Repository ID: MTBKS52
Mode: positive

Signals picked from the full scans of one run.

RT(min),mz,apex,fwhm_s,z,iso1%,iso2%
0.31,112.960,5.1e0,4,-,-,-
0.32,112.011,4.1e0,4,-,-,-
0.33,160.991,4.1e0,5,-,-,-
0.34,118.950,1.3e1,8,-,-,-
0.35,210.955,5.3e0,6,-,-,-
0.37,107.072,4.1e0,3,-,-,-
0.38,102.093,9.8e0,3,-,-,-
0.39,113.967,2.6e1,10,-,-,-
0.40,145.946,2.0e1,4,-,-,-
0.40,156.976,1.4e1,4,-,-,-
0.40,124.959,3.0e0,4,-,-,-
0.40,131.929,3.0e0,5,-,-,-
0.41,135.948,1.5e1,7,-,-,-
0.41,158.015,2.2e1,3,-,-,-
0.42,258.883,1.4e1,6,-,-,-
0.42,149.963,1.4e1,5,-,-,-
0.42,115.099,2.0e0,5,-,-,-
0.44,143.966,3.5e1,6,-,-,-
0.44,151.972,9.4e0,3,-,-,-
0.44,118.962,5.5e0,5,-,-,-
0.44,165.049,4.1e0,4,-,-,-
0.45,129.030,5.2e0,5,-,-,-
0.45,102.099,4.1e0,4,-,-,-
0.46,107.954,7.1e0,3,-,-,-
0.49,130.972,7.4e1,25,-,-,-
0.49,129.955,2.0e0,6,-,-,-
0.49,281.905,2.0e0,4,-,-,-
0.51,186.963,5.5e1,5,-,-,-
0.51,112.970,5.8e0,2,-,-,-
0.51,452.797,2.0e0,4,-,-,-
0.52,142.970,2.3e1,3,-,-,-
0.52,101.047,1.2e1,5,-,-,-
0.54,113.972,2.6e1,6,-,-,-
0.54,128.958,2.4e1,4,-,-,-
0.54,100.933,3.0e0,4,-,-,-
0.56,191.932,7.7e0,2,-,-,-
0.57,156.969,8.6e0,4,-,-,-
0.57,145.959,1.4e1,3,-,-,-
0.57,313.062,4.1e0,6,-,-,-
0.58,111.032,2.1e1,6,-,-,-
0.58,101.051,1.5e1,4,-,-,-
0.58,143.340,2.0e0,6,-,-,-
0.59,102.016,8.4e0,4,-,-,-
0.59,152.958,5.1e0,4,-,-,-
0.61,209.976,2.0e0,4,-,-,-
0.62,117.937,1.4e1,7,-,-,-
0.62,183.994,3.0e0,4,-,-,-
0.62,310.845,3.0e0,4,-,-,-
0.63,135.953,1.2e1,4,-,-,-
0.66,193.922,1.2e1,2,-,-,-
0.68,146.169,8.1e1,4,-,-,-
0.68,297.080,8.1e0,4,-,-,-
0.70,256.946,9.6e1,4,-,-,-
0.70,112.971,6.9e1,3,-,-,-
0.70,265.934,4.7e1,4,-,-,-
0.70,153.954,1.4e1,4,-,-,-
0.71,153.043,7.8e1,4,-,-,-
0.71,100.029,5.3e1,3,-,-,-
0.71,110.268,3.6e1,3,-,-,-
0.71,161.000,1.9e1,2,-,-,-
0.72,412.928,5.7e1,3,-,-,-
0.72,170.071,3.0e1,3,-,-,-
0.72,157.037,2.3e1,4,-,-,-
0.73,263.930,5.9e1,4,-,-,-
0.73,133.005,5.6e1,4,-,-,-
0.73,123.045,4.3e1,5,-,-,-
0.73,117.954,3.6e1,4,-,-,-
0.73,786.833,2.9e1,3,-,-,-
0.74,149.958,4.6e1,4,-,-,-
0.79,1214.423,9.9e1,2,-,-,-
0.94,161.095,8.2e1,4,-,-,-
0.95,486.046,2.7e1,4,-,-,-
0.96,133.064,6.2e1,9,-,-,-
0.97,553.071,8.9e1,3,-,-,-
0.98,843.171,7.3e1,3,-,-,-
0.99,382.908,2.2e1,5,-,-,-
1.00,519.008,4.6e1,4,-,-,-
1.00,138.055,3.0e1,3,-,-,-
1.01,537.089,2.8e1,3,-,-,-
1.03,177.045,4.6e1,5,-,-,-
1.04,623.051,2.0e1,6,-,-,-
1.07,396.023,3.2e1,5,-,-,-
1.08,141.022,3.9e1,4,-,-,-
1.09,134.045,2.4e1,4,-,-,-
1.11,275.977,1.8e1,4,-,-,-
1.12,227.019,7.6e1,6,-,-,-
1.12,130.051,3.9e1,4,-,-,-
1.12,258.110,2.7e1,6,-,-,-
1.12,338.103,1.0e2,4,-,-,-
1.12,310.098,3.7e1,5,-,-,-
1.13,157.021,7.7e1,6,-,-,-
1.13,113.025,2.2e1,5,-,-,-
1.14,184.079,1.6e1,4,-,-,-
1.14,216.982,6.1e0,5,-,-,-
1.15,104.113,2.4e1,5,-,-,-
1.16,147.083,5.0e1,6,-,-,-
1.16,362.980,2.7e1,5,-,-,-
1.16,264.039,1.3e1,4,-,-,-
1.18,139.034,2.5e1,5,-,-,-
1.18,247.039,5.1e1,4,-,-,-
1.18,104.067,5.9e0,5,-,-,-
1.19,111.033,2.2e1,5,-,-,-
1.21,130.973,1.8e1,7,-,-,-
1.21,113.962,1.1e1,4,-,-,-
1.23,366.116,1.1e1,4,-,-,-
1.23,102.053,9.1e0,6,-,-,-
1.25,134.041,1.0e1,3,-,-,-
1.27,158.970,4.1e1,4,-,-,-
1.29,113.969,1.2e1,3,-,-,-
1.29,428.022,6.1e0,5,-,-,-
1.29,147.080,3.5e1,6,-,-,-
1.29,128.956,1.4e1,8,-,-,-
1.30,365.114,8.9e1,3,-,-,-
1.30,139.040,1.6e1,4,-,-,-
1.32,143.034,1.0e1,6,-,-,-
1.33,189.032,1.5e1,3,-,-,-
1.34,370.097,2.1e1,5,-,-,-
1.34,113.040,9.9e0,5,-,-,-
1.38,141.964,6.3e1,4,-,-,-
1.39,131.043,4.1e0,4,-,-,-
1.40,147.034,2.6e1,6,-,-,-
1.40,261.061,2.4e1,5,-,-,-
1.40,215.022,9.0e1,4,-,-,-
1.40,201.953,1.5e1,5,-,-,-
1.40,442.961,8.1e0,3,-,-,-
1.44,104.059,3.2e1,6,-,-,-
1.45,111.036,2.0e1,9,-,-,-
1.47,179.054,4.1e1,4,-,-,-
1.47,330.070,1.5e1,4,-,-,-
1.48,336.960,1.1e1,4,-,-,-
1.49,125.023,4.0e1,4,-,-,-
1.49,187.020,2.4e1,3,-,-,-
1.49,101.051,8.1e0,7,-,-,-
1.50,695.968,7.1e0,5,-,-,-
1.51,143.037,5.8e1,5,-,-,-
1.51,113.028,5.8e1,6,-,-,-
1.51,134.048,1.2e1,4,-,-,-
1.51,166.070,9.1e0,2,-,-,-
1.52,461.982,3.4e1,6,-,-,-
1.52,123.059,2.7e1,3,-,-,-
1.52,642.999,1.4e1,6,-,-,-
1.54,664.114,4.1e1,3,-,-,-
1.54,143.960,1.3e1,4,-,-,-
1.54,333.080,1.1e1,2,-,-,-
1.56,157.020,9.2e1,7,-,-,-
1.56,147.032,8.5e1,4,-,-,-
1.56,391.988,1.8e1,3,-,-,-
1.56,175.028,8.6e1,7,-,-,-
1.56,409.030,8.1e1,5,-,-,-
1.59,449.987,2.2e1,4,-,-,-
1.59,314.974,1.4e1,4,-,-,-
1.61,165.059,8.1e1,7,-,-,-
1.63,158.967,7.8e1,8,-,-,-
1.64,113.966,1.4e1,5,-,-,-
1.64,307.081,1.1e1,4,-,-,-
1.65,149.944,5.1e0,3,-,-,-
1.65,162.082,4.1e0,3,-,-,-
1.66,155.002,5.9e0,4,-,-,-
1.67,127.040,6.1e0,5,-,-,-
1.68,134.042,7.3e0,3,-,-,-
1.68,117.936,6.1e0,4,-,-,-
1.71,130.053,3.4e1,9,-,-,-
1.71,121.067,1.9e1,5,-,-,-
1.73,170.089,1.6e1,4,-,-,-
1.74,308.097,3.6e1,5,-,-,-
1.74,140.003,8.8e0,4,-,-,-
1.76,292.120,1.4e1,5,-,-,-
1.78,121.070,4.7e1,5,-,-,-
1.78,227.022,1.3e1,5,-,-,-
1.78,143.028,7.2e0,4,-,-,-
1.78,139.016,3.9e1,4,-,-,-
1.80,243.012,1.2e1,3,-,-,-
1.81,130.054,4.1e1,4,-,-,-
1.82,141.963,6.7e1,5,-,-,-
1.83,114.976,1.4e1,4,-,-,-
1.87,119.049,2.4e1,5,-,-,-
1.88,184.119,9.4e0,4,-,-,-
1.88,102.094,7.1e0,6,-,-,-
1.89,215.984,2.8e1,4,-,-,-
1.90,229.158,6.0e1,5,-,-,-
1.90,298.982,1.4e1,3,-,-,-
1.92,120.017,5.1e0,4,-,-,-
1.93,114.974,1.1e1,4,-,-,-
1.93,148.055,1.0e1,2,-,-,-
1.93,154.076,4.1e0,3,-,-,-
1.94,139.044,1.1e1,4,-,-,-
1.94,141.012,6.4e0,4,-,-,-
1.96,141.965,5.6e1,4,-,-,-
2.00,113.962,2.1e1,3,-,-,-
2.01,158.009,2.2e1,8,-,-,-
2.02,153.082,1.4e1,3,-,-,-
2.02,112.983,5.1e0,3,-,-,-
2.03,780.279,3.3e1,2,-,-,-
2.05,134.121,1.5e1,3,-,-,-
2.07,143.959,1.0e1,4,-,-,-
2.07,405.167,6.1e0,3,-,-,-
2.08,139.973,6.5e0,4,-,-,-
2.09,130.971,5.1e1,7,-,-,-
2.10,113.967,2.7e1,5,-,-,-
2.10,186.957,2.5e1,4,-,-,-
2.11,149.954,1.2e1,4,-,-,-
2.11,102.009,5.1e0,4,-,-,-
2.12,151.962,6.1e0,5,-,-,-
2.13,112.987,3.0e0,4,-,-,-
2.14,171.034,8.7e1,3,-,-,-
2.14,458.141,6.1e0,3,-,-,-
2.16,143.039,1.3e1,4,-,-,-
2.17,158.003,2.0e1,5,-,-,-
2.17,101.048,1.4e1,6,-,-,-
2.17,259.115,4.1e0,4,-,-,-
2.18,230.154,1.5e1,4,-,-,-
2.20,111.026,3.1e1,5,-,-,-
2.20,139.030,1.8e1,4,-,-,-
2.21,139.018,1.3e1,6,-,-,-
2.22,140.960,5.1e0,7,-,-,-
2.24,110.027,9.1e0,5,-,-,-
2.25,143.958,1.0e1,3,-,-,-
2.25,112.014,1.0e1,4,-,-,-
2.26,160.082,5.2e1,3,-,-,-
2.27,114.970,1.3e1,6,-,-,-
2.30,184.990,1.4e1,5,-,-,-
2.30,112.021,7.6e0,5,-,-,-
2.30,155.008,6.6e0,4,-,-,-
2.31,141.053,2.1e1,2,-,-,-
2.31,320.133,7.1e0,4,-,-,-
2.32,141.964,7.1e1,18,-,-,-
2.32,132.107,8.5e0,4,-,-,-
2.33,102.090,5.9e0,3,-,-,-
2.34,113.964,2.9e1,9,-,-,-
2.36,186.961,3.8e1,3,-,-,-
2.36,171.993,1.0e1,5,-,-,-
2.36,365.140,9.1e0,4,-,-,-
2.37,158.005,2.3e1,2,-,-,-
2.38,130.971,5.9e1,9,-,-,-
2.38,166.078,1.3e1,4,-,-,-
2.38,143.036,7.1e0,5,-,-,-
2.39,459.199,1.6e1,4,-,-,-
2.39,140.977,6.1e0,3,-,-,-
2.40,113.987,1.4e1,4,-,-,-
2.43,147.051,7.1e0,3,-,-,-
2.44,355.115,5.1e0,4,-,-,-
2.44,172.000,8.6e0,3,-,-,-
2.44,143.977,8.6e0,3,-,-,-
2.45,110.027,1.6e1,7,-,-,-
2.49,111.023,3.2e1,6,-,-,-
2.49,434.160,2.6e1,4,-,-,-
2.53,119.043,4.9e0,4,-,-,-
2.54,128.948,1.7e1,3,-,-,-
2.54,101.040,1.0e1,6,-,-,-
2.58,171.032,2.4e1,4,-,-,-
2.58,201.009,7.1e0,4,-,-,-
2.59,137.065,4.7e1,4,-,-,-
2.59,100.518,6.1e0,5,-,-,-
2.60,130.024,6.6e0,5,-,-,-
2.60,114.067,4.1e0,5,-,-,-
2.66,371.017,3.2e1,3,-,-,-
2.66,128.959,2.1e1,5,-,-,-
2.66,111.975,4.1e0,6,-,-,-
2.68,141.963,5.3e1,3,-,-,-
2.68,171.993,1.3e1,4,-,-,-
2.72,110.021,1.7e1,5,-,-,-
2.72,102.014,9.1e0,4,-,-,-
2.74,129.033,7.3e0,6,-,-,-
2.75,130.018,1.3e1,4,-,-,-
2.75,101.050,9.1e0,6,-,-,-
2.76,111.992,6.2e0,2,-,-,-
2.77,111.025,4.4e1,5,-,-,-
2.77,130.009,9.4e0,8,-,-,-
2.77,115.108,6.1e0,7,-,-,-
2.79,185.981,4.1e0,6,-,-,-
2.81,130.972,6.3e1,3,-,-,-
2.81,128.961,2.9e1,3,-,-,-
2.83,141.966,5.2e1,6,-,-,-
2.84,141.962,6.3e1,9,-,-,-
2.84,101.045,8.1e0,6,-,-,-
2.85,113.968,3.5e1,8,-,-,-
2.86,119.056,7.1e0,6,-,-,-
2.90,110.022,1.5e1,4,-,-,-
2.90,313.072,7.1e0,3,-,-,-
2.93,100.512,9.1e0,6,-,-,-
2.93,158.007,2.7e1,10,-,-,-
2.94,154.990,1.7e1,13,-,-,-
2.96,130.967,4.9e1,3,-,-,-
2.97,143.046,7.1e0,4,-,-,-
2.98,113.963,3.2e1,8,-,-,-
2.98,114.977,1.3e1,8,-,-,-
2.98,129.998,6.1e0,3,-,-,-
2.98,112.962,7.6e0,3,-,-,-
2.98,114.967,6.1e0,4,-,-,-
2.99,156.975,1.4e1,5,-,-,-
3.00,130.971,7.1e1,12,-,-,-
3.00,141.964,5.4e1,7,-,-,-
3.02,236.942,1.0e1,5,-,-,-
3.03,158.007,3.5e1,6,-,-,-
3.03,110.023,1.6e1,4,-,-,-
3.04,102.090,8.1e0,3,-,-,-
3.05,119.050,5.7e0,3,-,-,-
3.07,171.994,1.4e1,10,-,-,-
3.07,112.025,1.1e1,5,-,-,-
3.08,182.981,1.6e1,3,-,-,-
3.09,159.969,1.7e1,5,-,-,-
3.10,100.511,1.0e1,7,-,-,-
3.10,155.003,9.6e0,5,-,-,-
3.11,114.978,1.5e1,3,-,-,-
3.13,234.968,7.1e0,3,-,-,-
3.14,149.954,1.3e1,4,-,-,-
3.14,201.025,7.1e0,4,-,-,-
3.15,156.972,1.4e1,7,-,-,-
3.16,141.964,5.2e1,12,-,-,-
3.17,111.023,4.7e1,16,-,-,-
3.19,184.965,5.1e0,5,-,-,-
3.20,143.960,1.0e1,5,-,-,-
3.20,142.960,6.1e0,4,-,-,-
3.22,130.974,5.0e1,4,-,-,-
3.22,119.060,1.0e1,5,-,-,-
3.22,190.065,9.4e0,3,-,-,-
3.23,111.026,5.1e1,4,-,-,-
3.23,112.958,5.1e0,5,-,-,-
3.25,113.965,3.0e1,6,-,-,-
3.28,101.045,9.1e0,6,-,-,-
3.28,421.156,8.8e0,6,-,-,-
3.28,147.970,4.1e0,4,-,-,-
3.29,112.016,2.0e1,4,-,-,-
3.31,184.991,1.6e1,5,-,-,-
3.31,351.122,4.1e0,3,-,-,-
3.31,156.959,8.1e0,4,-,-,-
3.33,149.949,8.5e0,6,-,-,-
3.34,171.066,2.6e1,4,-,-,-
3.36,130.974,5.7e1,3,-,-,-
3.36,110.024,1.5e1,4,-,-,-
3.37,102.037,1.2e1,3,-,-,-
3.37,126.980,4.1e0,4,-,-,-
3.38,599.171,9.6e1,3,-,-,-
3.38,186.961,4.6e1,5,-,-,-
3.38,114.969,1.3e1,4,-,-,-
3.39,111.024,4.7e1,10,-,-,-
3.39,159.962,1.2e1,5,-,-,-
3.39,129.038,9.1e0,4,-,-,-
3.42,110.017,1.4e1,4,-,-,-
3.42,112.021,1.4e1,3,-,-,-
3.42,157.033,4.7e0,4,-,-,-
3.44,100.507,6.1e0,7,-,-,-
3.45,141.966,3.9e1,4,-,-,-
3.46,595.135,6.1e0,4,-,-,-
3.48,112.018,1.8e1,5,-,-,-
3.50,128.962,2.2e1,5,-,-,-
3.52,111.028,6.4e1,4,-,-,-
3.52,102.011,8.5e0,9,-,-,-
3.53,130.971,8.0e1,14,-,-,-
3.53,130.159,4.1e0,3,-,-,-
3.53,158.007,2.6e1,3,-,-,-
3.55,186.959,4.1e1,4,-,-,-
3.55,112.972,5.1e0,4,-,-,-
3.56,743.203,5.8e1,2,-,-,-
3.56,113.964,2.9e1,6,-,-,-
3.59,597.156,7.3e1,4,-,-,-
3.62,629.129,2.4e1,4,-,-,-
3.62,128.952,2.2e1,7,-,-,-
3.62,1218.221,1.4e1,4,-,-,-
3.62,130.156,9.1e0,5,-,-,-
3.64,436.174,4.2e1,5,-,-,-
3.64,369.121,5.6e1,5,-,-,-
3.66,728.179,8.1e0,4,-,-,-
3.67,115.973,5.1e0,4,-,-,-
3.69,141.960,4.4e1,2,-,-,-
3.69,111.977,8.1e0,4,-,-,-
3.70,149.951,9.1e0,6,-,-,-
3.70,652.227,8.1e0,3,-,-,-
3.71,193.932,5.1e0,4,-,-,-
3.72,111.022,4.9e1,7,-,-,-
3.72,158.006,3.0e1,8,-,-,-
3.72,143.051,8.1e0,3,-,-,-
3.77,111.026,5.2e1,3,-,-,-
3.79,598.146,3.1e1,5,-,-,-
3.81,605.138,4.5e1,5,-,-,-
3.81,598.181,3.5e1,4,-,-,-
3.81,1199.232,2.7e1,3,-,-,-
3.81,615.134,4.4e1,5,-,-,-
3.82,111.019,3.0e1,4,-,-,-
3.84,110.020,1.5e1,4,-,-,-
3.85,989.286,3.9e1,4,-,-,-
3.86,604.137,9.8e1,3,-,-,-
3.86,186.961,4.3e1,6,-,-,-
3.90,182.977,1.6e1,5,-,-,-
3.91,524.166,6.5e1,4,-,-,-
3.92,332.027,1.2e1,4,-,-,-
3.94,625.138,2.8e1,5,-,-,-
3.95,130.974,5.5e1,8,-,-,-
3.96,579.167,8.1e0,4,-,-,-
3.97,113.967,3.6e1,7,-,-,-
3.97,728.219,7.6e1,3,-,-,-
3.97,757.222,4.9e1,4,-,-,-
3.99,128.957,3.0e1,7,-,-,-
3.99,158.012,2.5e1,6,-,-,-
4.00,141.958,2.9e1,6,-,-,-
4.00,112.030,1.3e1,5,-,-,-
4.01,111.023,6.4e1,5,-,-,-
4.01,114.973,1.0e1,6,-,-,-
4.02,411.206,6.8e1,3,-,-,-
4.03,130.971,5.9e1,6,-,-,-
